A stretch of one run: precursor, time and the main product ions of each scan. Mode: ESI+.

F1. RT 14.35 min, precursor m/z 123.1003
> 123.1004/999
> 83.0612/19
> 82.0533/11
> 79.0551/7
> 80.0586/6
> 82.0660/5

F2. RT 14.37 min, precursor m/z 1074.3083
> 91.0582/999
> 114.0740/308
> 73.0477/297
> 299.0624/190
> 285.0095/161
> 167.0556/160
> 225.0437/156
> 359.0296/106
> 371.1016/95
> 355.0713/91
> 268.9789/72
> 445.1208/70
> 287.0083/67
> 286.0102/65
> 283.0309/50
> 92.0574/47
> 79.0217/42
> 149.0450/37
> 373.0997/37
> 303.0218/37
> 360.0310/37
> 361.0267/36

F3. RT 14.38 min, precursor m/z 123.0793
> 82.0533/999
> 83.0610/564
> 69.0859/183
> 82.0657/166

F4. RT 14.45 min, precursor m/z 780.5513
> 146.9819/999
> 86.0971/967
> 780.5492/791
> 184.0734/404
> 67.0551/350
> 57.0708/338
> 95.0862/308
> 81.0706/298
> 71.0736/188
> 71.0864/163
> 55.0551/116
> 69.0707/110
> 124.9997/102
> 109.1017/100
> 91.0580/94
> 56.0504/81
> 83.0863/80
> 60.0817/70
> 85.1019/66
> 79.0550/64
> 371.1031/62
> 575.5045/59

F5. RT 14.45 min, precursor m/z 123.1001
> 123.1002/999
> 83.0611/19
> 82.0532/16
> 82.0659/10

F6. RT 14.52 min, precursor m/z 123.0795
> 82.0533/999
> 83.0611/901
> 82.0655/236
> 82.0738/214

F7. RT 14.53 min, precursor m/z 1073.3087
> 91.0580/999
> 114.0738/326
> 73.0476/273
> 285.0097/270
> 299.0619/231
> 167.0557/167
> 225.0430/166
> 371.1015/132
> 359.0284/105
> 268.9786/88
> 355.0673/81
> 149.0456/79
> 300.0629/76
> 445.1215/75
> 372.1024/74
> 356.0714/74
> 360.0290/65
> 286.0106/65
> 446.1210/64
> 283.0309/50
> 92.0575/49
> 267.0002/46

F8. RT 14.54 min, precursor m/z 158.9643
> 90.9774/999
> 72.0451/227
> 117.9599/48
> 58.0659/45
> 114.0554/43
> 102.0923/32
> 76.9335/31
> 72.0816/28
> 79.0488/28
> 57.0708/27
> 83.9128/22

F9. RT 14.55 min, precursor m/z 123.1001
> 123.1003/999
> 83.0611/18
> 82.0532/17

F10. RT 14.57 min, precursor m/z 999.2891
> 91.0580/999
> 114.0739/311
> 73.0475/282
> 285.0096/235
> 225.0428/153
> 167.0558/145
> 299.0614/136
> 371.1015/125
> 359.0279/114
> 286.0099/94
> 355.0712/93
> 283.0304/85
> 372.1018/84
> 445.1222/84
> 300.0632/77
> 268.9786/72
> 149.0448/61
> 446.1199/59
> 269.9783/59
> 356.0700/52
> 430.0885/48
> 360.0277/47

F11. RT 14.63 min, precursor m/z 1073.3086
> 91.0580/999
> 73.0476/308
> 114.0738/294
> 285.0104/222
> 225.0423/164
> 299.0618/144
> 167.0554/142
> 268.9785/123
> 371.1006/116
> 355.0695/95
> 359.0290/89
> 445.1205/87
> 286.0094/81
> 360.0282/69
> 300.0627/69
> 283.0307/67
> 149.0452/57
> 372.1021/50
> 303.0210/47
> 227.0227/45
> 446.1223/45
> 92.0571/42

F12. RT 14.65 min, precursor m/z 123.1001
> 123.1002/999
> 83.0609/23
> 82.0535/9
> 80.0582/8
> 82.0660/8

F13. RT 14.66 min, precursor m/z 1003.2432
> 91.0580/999
> 73.0474/299
> 114.0738/277
> 225.0426/139
> 371.1032/104
> 285.0086/104
> 299.0645/103
> 355.0695/76
> 301.0629/74
> 286.0094/72
> 167.0559/72
> 259.2623/69
> 537.2423/67
> 287.0062/67
> 915.6158/65
> 249.7529/64
> 193.8269/64
> 268.2278/59
> 314.9205/58
> 61.0900/57
> 90.9765/54

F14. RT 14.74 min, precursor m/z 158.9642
> 90.9773/999
> 72.0452/129
> 72.0816/40
> 58.0659/40
> 67.9659/23
> 114.0558/23
> 63.9672/18

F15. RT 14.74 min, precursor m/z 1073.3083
> 91.0580/999
> 114.0737/299
> 73.0476/290
> 285.0104/226
> 167.0557/171
> 299.0619/167
> 225.0430/147
> 371.1031/120
> 359.0274/114
> 268.9774/104
> 355.0707/80
> 286.0106/72
> 283.0308/69
> 446.1206/69
> 445.1203/68
> 360.0283/55
> 356.0700/53
> 372.1019/51
> 300.0627/50
> 149.0448/46
> 266.9995/41
> 227.0228/39

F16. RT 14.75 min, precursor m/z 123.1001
> 123.1003/999
> 82.0533/32
> 83.0609/31
> 82.0658/8
> 80.0583/8

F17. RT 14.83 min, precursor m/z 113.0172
> 83.0611/999
> 58.0660/153
> 54.0347/138
> 55.0551/62

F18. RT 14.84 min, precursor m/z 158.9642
> 90.9773/999
> 72.0452/113
> 72.0816/32
> 114.0554/28
> 57.0705/19
> 58.0660/18
> 58.9872/16

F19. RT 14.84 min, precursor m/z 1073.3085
> 91.0580/999
> 114.0738/329
> 73.0476/294
> 285.0102/260
> 225.0436/173
> 371.1004/165
> 299.0609/164
> 167.0556/163
> 445.1219/131
> 355.0714/114
> 268.9785/90
> 286.0109/84
> 359.0291/82
> 283.0303/72
> 360.0279/65
> 356.0703/60
> 149.0455/57
> 372.1036/52
> 68.8953/49
> 446.1220/47
> 239.0948/45
> 429.0882/44

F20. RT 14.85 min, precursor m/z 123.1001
> 123.1001/999
> 82.0531/34
> 83.0610/21

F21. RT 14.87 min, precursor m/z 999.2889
> 91.0580/999
> 114.0738/237
> 73.0475/222
> 285.0097/218
> 167.0553/161
> 299.0616/142
> 225.0428/120
> 371.1015/115
> 359.0288/96
> 268.9777/81
> 372.1031/79
> 300.0634/75
> 283.0305/67
> 355.0710/67
> 445.1197/61
> 286.0104/58
> 149.0450/57
> 223.0645/51
> 446.1202/47
> 266.9988/45
> 281.0512/43
> 356.0710/42

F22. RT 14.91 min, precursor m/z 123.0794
> 82.0533/999
> 83.0612/942
> 82.0659/541

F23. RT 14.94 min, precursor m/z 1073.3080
> 91.0580/999
> 73.0476/310
> 114.0737/308
> 285.0097/213
> 299.0620/193
> 167.0552/170
> 225.0423/147
> 371.1029/127
> 445.1204/124
> 359.0289/92
> 283.0312/89
> 300.0639/84
> 286.0099/78
> 268.9787/76
> 372.1025/75
> 356.0708/65
> 149.0450/64
> 355.0704/53
> 81.0011/45
> 360.0260/44
> 79.0217/43
> 446.1212/43

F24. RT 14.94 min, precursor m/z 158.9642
> 90.9773/999
> 72.0451/129
> 114.0550/34
> 72.0814/31
> 131.0824/24

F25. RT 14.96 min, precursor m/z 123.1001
> 123.1002/999
> 82.0533/246
> 83.0611/33
> 80.0581/7

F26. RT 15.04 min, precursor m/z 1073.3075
> 91.0579/999
> 114.0737/309
> 73.0475/297
> 285.0102/185
> 299.0615/163
> 167.0553/141
> 225.0424/140
> 371.1008/114
> 268.9789/90
> 286.0094/90
> 359.0283/89
> 355.0699/83
> 445.1198/72
> 283.0303/67
> 300.0612/45
> 372.1011/43
> 149.0447/43
> 360.0293/42
> 429.0879/41
> 356.0708/41
> 267.0001/40
> 223.0634/38

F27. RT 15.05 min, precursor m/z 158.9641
> 90.9772/999
> 72.0452/47
> 114.0552/31
> 69.0944/20
> 72.0814/17

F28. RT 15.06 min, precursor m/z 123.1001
> 123.1002/999
> 82.0532/26
> 83.0611/23

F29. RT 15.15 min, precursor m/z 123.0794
> 82.0531/999
> 83.0609/914
> 82.0656/347
> 80.0582/324

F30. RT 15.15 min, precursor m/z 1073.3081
> 91.0579/999
> 73.0475/312
> 114.0738/311
> 285.0091/224
> 299.0607/179
> 225.0428/151
> 371.1013/150
> 167.0554/115
> 355.0698/107
> 268.9779/93
> 445.1192/85
> 359.0280/79
> 300.0637/71
> 149.0448/67
> 372.1046/59
> 286.0091/58
> 223.0637/57
> 446.1196/55
> 360.0283/51
> 226.0438/50
> 303.0204/48
> 62.9904/45

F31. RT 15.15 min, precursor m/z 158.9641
> 90.9772/999
> 72.0450/125
> 54.0692/24
> 114.0558/23
> 62.0671/20

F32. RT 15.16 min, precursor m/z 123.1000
> 123.1001/999
> 82.0532/202
> 83.0608/27
> 80.0583/7
> 106.1442/5

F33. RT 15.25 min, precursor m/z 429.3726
> 429.3718/999
> 165.0910/630
> 57.0707/249
> 71.0863/150
> 163.1117/129
> 149.0963/93
> 177.0910/87
> 81.0704/83
> 205.1224/81
> 191.1067/74
> 95.0858/62
> 137.0961/61
> 85.1018/59
> 67.0549/48
> 175.1117/41
> 69.0705/40
> 55.0550/38
> 109.1015/36
> 107.0858/31
> 121.1019/23
> 135.0802/22
> 83.0861/22

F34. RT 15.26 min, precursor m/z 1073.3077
> 91.0579/999
> 114.0736/294
> 73.0475/277
> 285.0096/252
> 299.0617/197
> 167.0554/142
> 225.0423/125
> 371.1010/107
> 359.0274/104
> 355.0691/102
> 268.9774/101
> 149.0452/65
> 300.0635/59
> 356.0717/58
> 372.1029/53
> 79.0216/50
> 360.0301/49
> 445.1174/48
> 283.0303/45
> 227.0226/42
> 223.0632/42
> 446.1215/39

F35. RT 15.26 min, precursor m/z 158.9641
> 90.9772/999
> 72.0452/90
> 72.0814/25
> 140.9163/19
> 157.2016/19
> 102.1035/17
> 83.9822/15

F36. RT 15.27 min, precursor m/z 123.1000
> 123.1001/999
> 82.0532/363
> 83.0611/39
> 80.0581/10
> 108.0769/6
> 83.0567/5
> 87.1206/5
> 83.0505/5

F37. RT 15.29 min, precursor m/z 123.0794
> 82.0533/999
> 83.0611/555

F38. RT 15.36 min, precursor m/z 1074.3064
> 91.0580/999
> 114.0737/303
> 73.0475/300
> 167.0550/166
> 299.0617/156
> 285.0086/150
> 225.0431/113
> 359.0282/105
> 355.0699/92
> 371.0998/89
> 268.9784/66
> 372.1058/58
> 283.0300/56
> 93.0549/55
> 361.0256/45
> 226.9505/42
> 300.0637/42
> 301.0613/42
> 288.2439/38
> 303.0209/38
> 286.0096/37
> 226.0435/37

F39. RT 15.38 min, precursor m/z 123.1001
> 123.1001/999
> 83.0610/13
> 82.0533/11
> 82.0658/7
> 80.0582/6

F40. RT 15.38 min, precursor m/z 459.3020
> 57.0708/999
> 235.0517/899
> 291.1142/813
> 459.3012/791
> 347.1774/655
> 403.2394/569
> 95.0496/389
> 147.1170/77
> 327.7332/59
> 141.0100/55
> 405.0275/54
> 205.8631/54
> 76.9689/52
> 161.0267/49
> 153.8901/47
> 67.9347/43

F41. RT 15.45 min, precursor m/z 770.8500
> 90.9772/999
> 226.9515/458
> 158.9641/353
> 498.9027/91
> 634.8790/65
> 566.8839/61
> 430.9119/35
> 68.9541/21
> 702.8658/19
> 480.3483/14
> 747.0296/14
> 403.9148/14
> 107.9855/13
> 68.9572/12

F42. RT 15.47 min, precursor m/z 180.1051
> 180.1050/999
> 96.9956/332
> 60.0816/312
> 116.9722/72
> 120.0114/68
> 139.9876/48
> 115.0061/24
> 57.9354/22
> 78.9855/18
> 58.0664/10
> 131.9740/9
> 129.1736/9

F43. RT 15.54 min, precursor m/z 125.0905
> 125.0909/999
> 87.9213/44
> 65.0014/42
> 62.0739/41
> 65.0469/39

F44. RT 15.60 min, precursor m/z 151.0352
> 115.9644/999
> 111.0206/636
> 88.0048/579
> 97.0100/350
> 133.9747/321
> 138.9801/252
> 116.9722/173
> 128.0194/144
> 100.0247/85
> 113.9640/81
> 112.9671/76
> 78.9994/63
> 139.9879/58
> 151.0355/41
> 105.0036/41
> 120.0259/41
> 57.9356/38
> 86.9933/32
> 87.0044/29
> 131.9745/29
> 110.0091/28
> 98.0140/28

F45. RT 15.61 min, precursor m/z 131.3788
> 115.9644/999
> 116.9726/165
> 88.0047/102
> 97.0101/61
> 57.9357/54
> 68.9359/52
> 67.9358/48
> 98.9620/45
> 127.9727/32
> 51.9408/22
> 126.9725/20
> 66.0577/16
> 119.9417/15

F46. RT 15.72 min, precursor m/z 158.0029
> 125.0027/999
> 97.0081/700
> 106.9923/446
> 55.9352/360
> 78.9978/185
> 148.0185/131
> 130.0081/100
> 120.0238/99
> 128.9511/87
> 117.9597/63
> 76.9336/61
> 72.9377/56
> 146.9613/53
> 158.0030/53
> 135.9455/48
> 88.9688/40
> 74.9382/33
> 90.9479/33
> 141.0182/30
> 115.9640/27
> 153.9565/26
> 89.9406/19

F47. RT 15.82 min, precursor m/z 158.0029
> 125.0027/999
> 55.9353/609
> 97.0081/607
> 106.9924/476
> 128.9509/177
> 78.9977/157
> 148.0189/109
> 72.9378/107
> 146.9616/83
> 135.9454/73
> 130.0081/69
> 153.9558/54
> 120.0238/53
> 117.9598/49
> 90.9483/47
> 88.9690/47
> 141.0180/45
> 125.9613/43
> 76.9336/34
> 107.9510/30
> 74.9382/30
> 71.9299/24

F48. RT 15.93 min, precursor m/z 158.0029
> 125.0027/999
> 55.9352/846
> 97.0081/601
> 106.9923/452
> 128.9509/220
> 72.9378/156
> 146.9613/144
> 78.9976/135
> 135.9454/132
> 148.0186/80
> 90.9482/76
> 125.9612/76
> 153.9561/74
> 88.9690/68
> 130.0078/57
> 120.0238/50
> 107.9509/46
> 117.9596/44
> 71.9299/40
> 76.9336/34
> 115.9642/30
> 70.9585/27

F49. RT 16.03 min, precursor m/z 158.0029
> 125.0027/999
> 55.9352/899
> 97.0081/619
> 106.9923/429
> 128.9510/261
> 146.9613/182
> 135.9454/143
> 72.9379/138
> 78.9977/135
> 153.9558/94
> 90.9483/94
> 88.9689/69
> 107.9507/65
> 148.0189/61
> 125.9609/59
> 130.0080/53
> 117.9596/45
> 70.9585/33
> 120.0241/31
> 76.9336/29
> 115.9642/29
> 141.0185/27

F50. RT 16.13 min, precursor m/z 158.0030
> 125.0028/999
> 55.9353/956
> 97.0082/651
> 106.9924/453
> 128.9509/261
> 146.9615/201
> 72.9379/166
> 135.9454/149
> 78.9977/141
> 90.9484/112
> 125.9613/85
> 153.9559/80
> 88.9692/79
> 107.9510/59
> 148.0188/45
> 117.9598/43
> 141.0184/38
> 130.0083/36
> 71.9300/35
> 76.9336/32
> 70.9586/32
> 89.9406/28

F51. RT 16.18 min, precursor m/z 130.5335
> 97.0081/999
> 71.9300/263
> 125.9614/237
> 107.9507/222
> 120.0237/205
> 78.9978/138
> 84.0452/104
> 89.9405/103
> 72.9379/102
> 93.0373/51
> 84.0812/47
> 75.0266/47
> 60.9872/35
> 67.9356/24
> 51.9484/20

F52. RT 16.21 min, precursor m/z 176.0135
> 125.0027/999
> 55.9353/479
> 97.0081/459
> 106.9923/450
> 128.9510/341
> 146.9613/242
> 158.0030/233
> 135.9453/164
> 176.0135/120
> 88.9688/112
> 78.9978/108
> 153.9559/108
> 72.9379/94
> 90.9484/87
> 125.9610/68
> 158.9614/66
> 107.9506/65
> 113.9641/45
> 148.0187/43
> 130.0086/37
> 70.9587/33
> 108.9584/30

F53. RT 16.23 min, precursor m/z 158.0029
> 125.0028/999
> 55.9352/906
> 97.0081/643
> 106.9924/490
> 128.9510/276
> 146.9614/162
> 72.9378/150
> 78.9977/143
> 135.9454/142
> 90.9484/111
> 153.9561/108
> 125.9614/75
> 88.9688/65
> 111.9686/60
> 107.9509/56
> 76.9338/49
> 117.9598/47
> 105.9353/34
> 89.9403/33
> 148.0187/33
> 70.9426/33
> 68.1002/32

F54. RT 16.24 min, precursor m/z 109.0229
> 87.0046/999
> 72.9378/519
> 86.0070/359
> 90.9484/315
> 70.9425/226
> 96.0099/163
> 55.9352/124
> 77.9993/94
> 67.0548/92
> 88.9529/92
> 71.9299/61
> 95.0124/54
> 106.9634/33

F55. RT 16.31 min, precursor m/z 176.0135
> 125.0027/999
> 55.9352/631
> 106.9923/504
> 97.0081/499
> 128.9508/426
> 146.9614/302
> 158.0029/295
> 135.9454/200
> 176.0135/167
> 78.9976/128
> 153.9558/128
> 88.9690/124
> 72.9379/109
> 125.9611/83
> 107.9508/78
> 158.9613/73
> 90.9481/69
> 148.0185/64
> 70.9587/40
> 113.9640/38
> 89.9406/33
> 141.9591/30

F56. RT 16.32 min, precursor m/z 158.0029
> 125.0027/999
> 55.9352/774
> 97.0081/628
> 106.9923/430
> 128.9508/226
> 146.9614/152
> 78.9977/132
> 135.9454/129
> 72.9379/126
> 111.9686/88
> 153.9558/84
> 90.9483/77
> 125.9612/70
> 107.9508/61
> 88.9691/59
> 70.9426/58
> 117.9597/50
> 70.9585/33
> 129.9787/32
> 71.9301/31
> 158.0029/30
> 68.0999/29

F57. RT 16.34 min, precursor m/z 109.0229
> 87.0047/999
> 72.9378/573
> 86.0070/404
> 90.9481/238
> 70.9426/221
> 55.9352/162
> 96.0098/149
> 67.0550/113
> 88.9530/86
> 77.9994/78
> 53.9400/64
> 71.9408/51
> 71.9301/46
> 54.0823/41
> 53.0393/36
> 106.9635/34
> 69.0518/32

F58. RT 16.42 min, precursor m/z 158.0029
> 125.0027/999
> 55.9352/784
> 97.0081/656
> 106.9923/506
> 128.9508/261
> 146.9615/187
> 78.9977/167
> 135.9455/160
> 72.9379/146
> 111.9689/110
> 90.9482/99
> 153.9558/94
> 88.9690/70
> 125.9611/64
> 107.9508/52
> 70.9425/52
> 129.9790/38
> 71.9299/36
> 54.9476/32
> 117.9599/30
> 89.9403/28
> 141.0184/28

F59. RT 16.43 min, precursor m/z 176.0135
> 125.0027/999
> 55.9352/551
> 97.0081/481
> 106.9923/444
> 128.9509/370
> 158.0029/285
> 146.9615/244
> 135.9454/182
> 72.9378/120
> 153.9559/118
> 176.0134/118
> 88.9690/107
> 158.9607/88
> 78.9977/85
> 125.9611/82
> 90.9482/64
> 107.9509/57
> 148.0185/49
> 70.9585/37
> 113.9640/28
> 68.1020/27
> 120.0239/25

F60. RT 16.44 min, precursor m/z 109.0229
> 87.0047/999
> 72.9378/457
> 86.0070/449
> 90.9482/230
> 70.9426/196
> 96.0097/188
> 55.9352/142
> 67.0549/134
> 67.9871/118
> 77.9995/102
> 95.0121/70
> 88.9526/67
> 71.9410/66
> 53.9398/63
> 81.0704/50
> 71.9299/48
> 80.0906/36

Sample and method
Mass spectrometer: Q Exactive
Study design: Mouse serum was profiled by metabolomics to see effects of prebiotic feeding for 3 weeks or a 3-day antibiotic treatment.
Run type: blank
Dataset: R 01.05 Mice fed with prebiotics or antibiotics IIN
